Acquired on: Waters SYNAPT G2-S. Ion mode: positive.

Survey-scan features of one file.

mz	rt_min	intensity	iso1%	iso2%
129.9788	1.20	1.2e3	-	-
167.9172	1.20	5.4e2	-	-
182.9849	1.20	5.0e2	-	-
209.9427	1.20	5.0e2	-	-
234.9409	1.20	4.9e2	-	-
195.9585	1.20	4.8e2	-	-
261.8942	1.20	4.3e2	-	-
124.9564	1.20	4.3e2	-	-
157.9741	1.20	4.0e2	-	-
140.9614	1.20	3.1e2	-	-
178.9907	1.20	3.1e2	-	-
117.9352	1.20	3.1e2	-	-
268.9082	1.20	3.0e2	-	-
257.8536	1.20	2.9e2	-	-
248.9310	1.20	2.8e2	-	-
299.9041	1.20	2.5e2	-	-
334.8346	1.20	2.3e2	-	-
309.9382	1.20	2.1e2	-	-
258.8857	1.24	3.2e3	-	-
219.8973	1.24	5.0e2	-	-
207.9459	1.24	4.4e2	-	-
217.9551	1.24	3.8e2	-	-
139.0503	1.24	3.6e2	-	-
256.8531	1.24	3.3e2	-	-
194.9375	1.24	3.3e2	-	-
304.8862	1.24	2.8e2	-	-
238.8958	1.24	2.6e2	-	-
295.8411	1.24	2.6e2	-	-
225.9125	1.24	2.0e2	-	-
259.8930	1.27	1.5e3	-	-
236.9384	1.27	1.3e3	-	-
231.8986	1.27	7.8e2	-	-
165.9824	1.27	4.8e2	-	-
193.9194	1.27	4.3e2	-	-
250.1183	1.27	4.0e2	-	-
132.9679	1.27	3.8e2	-	-
244.8668	1.27	3.6e2	-	-
140.9513	1.27	3.6e2	-	-
186.9563	1.27	3.3e2	-	-
260.8838	1.27	3.2e2	-	-
